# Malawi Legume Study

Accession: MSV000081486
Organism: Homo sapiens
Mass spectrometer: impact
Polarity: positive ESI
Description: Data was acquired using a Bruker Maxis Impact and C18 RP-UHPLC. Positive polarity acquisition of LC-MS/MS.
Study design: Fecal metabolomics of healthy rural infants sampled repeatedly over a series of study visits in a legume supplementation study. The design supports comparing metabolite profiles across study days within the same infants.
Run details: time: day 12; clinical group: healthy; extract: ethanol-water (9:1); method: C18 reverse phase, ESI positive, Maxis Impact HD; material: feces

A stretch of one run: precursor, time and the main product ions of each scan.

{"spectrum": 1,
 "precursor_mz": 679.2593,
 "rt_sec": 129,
 "ions": [[622.028, 6], [458.991, 5], [366.135, 15], [365.134, 100], [338.110, 14], [337.106, 69]]}

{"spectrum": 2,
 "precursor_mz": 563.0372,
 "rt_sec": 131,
 "ions": [[515.040, 10], [500.390, 6], [494.057, 8], [493.055, 7], [482.987, 7], [459.089, 7], [416.851, 6], [413.048, 7], [363.005, 7], [345.001, 6], [337.110, 21], [334.044, 7], [311.023, 9], [295.012, 9], [294.017, 17], [293.011, 100], [271.031, 12], [215.038, 8], [215.018, 7], [197.012, 8], [163.038, 8], [152.054, 7]]}

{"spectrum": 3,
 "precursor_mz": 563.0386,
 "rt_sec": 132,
 "ions": [[490.904, 6], [442.972, 6], [405.945, 8], [403.991, 10], [371.978, 5], [365.128, 6], [363.005, 6], [351.168, 8], [346.963, 5], [344.919, 7], [337.094, 8], [336.112, 7], [335.036, 7], [311.020, 6], [296.992, 5], [295.024, 5], [294.008, 30], [293.014, 100], [272.003, 11], [271.028, 14], [257.037, 6], [251.004, 6]]}

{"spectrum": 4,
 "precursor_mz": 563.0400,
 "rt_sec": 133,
 "ions": [[487.974, 5], [459.155, 7], [424.070, 6], [391.083, 6], [388.004, 6], [347.989, 7], [338.120, 6], [336.036, 6], [311.036, 8], [308.983, 5], [300.983, 8], [295.084, 6], [295.000, 5], [294.010, 18], [293.013, 100], [292.913, 5], [291.140, 7], [283.897, 6], [272.028, 5], [271.031, 21], [270.921, 6], [228.138, 6]]}

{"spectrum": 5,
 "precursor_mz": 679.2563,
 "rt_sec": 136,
 "ions": [[622.018, 4], [530.600, 5], [371.210, 4], [366.141, 21], [365.132, 100], [338.111, 22], [337.103, 38]]}

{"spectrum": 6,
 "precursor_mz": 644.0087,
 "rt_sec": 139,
 "ions": [[644.018, 100], [642.183, 10], [641.509, 12], [641.001, 16], [603.019, 10], [537.507, 11], [509.069, 14], [506.032, 10], [502.542, 9], [490.114, 11], [454.832, 10], [443.080, 9], [404.171, 9], [356.137, 12], [331.999, 9], [315.110, 11], [312.956, 12], [275.971, 9], [247.931, 9], [232.969, 9], [192.085, 14], [149.060, 28]]}

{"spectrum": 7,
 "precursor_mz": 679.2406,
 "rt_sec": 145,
 "ions": [[367.142, 5], [366.136, 21], [365.136, 100], [338.108, 13], [337.105, 39], [216.008, 4]]}

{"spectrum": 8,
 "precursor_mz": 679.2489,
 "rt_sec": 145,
 "ions": [[367.142, 5], [366.135, 18], [365.172, 6], [365.134, 100], [338.108, 9], [337.105, 45]]}

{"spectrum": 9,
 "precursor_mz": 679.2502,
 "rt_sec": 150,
 "ions": [[372.097, 5], [366.138, 33], [365.135, 100], [338.114, 8], [337.102, 62], [329.061, 4]]}

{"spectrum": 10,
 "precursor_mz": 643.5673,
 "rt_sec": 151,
 "ions": [[602.018, 23], [578.056, 14], [521.450, 15], [511.138, 13], [505.490, 24], [495.098, 13], [470.994, 13], [425.084, 13], [421.049, 15], [357.082, 14], [337.108, 15], [333.053, 100], [315.132, 30], [303.051, 63], [283.119, 14], [243.023, 17], [239.888, 24], [219.016, 16], [209.066, 17], [152.046, 14], [149.062, 17], [101.060, 15]]}

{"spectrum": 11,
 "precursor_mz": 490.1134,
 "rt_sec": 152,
 "ions": [[490.118, 30], [487.549, 37], [464.255, 22], [451.169, 21], [407.064, 22], [389.046, 29], [358.101, 19], [333.055, 38], [333.004, 22], [322.145, 19], [303.048, 50], [265.084, 100], [251.067, 63], [237.094, 24], [236.133, 22], [198.008, 21], [197.014, 25], [189.061, 18], [160.995, 21], [155.118, 21], [112.110, 28], [103.043, 24]]}

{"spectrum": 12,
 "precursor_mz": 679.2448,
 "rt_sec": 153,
 "ions": [[622.021, 6], [366.142, 15], [365.134, 100], [338.107, 10], [337.103, 51]]}
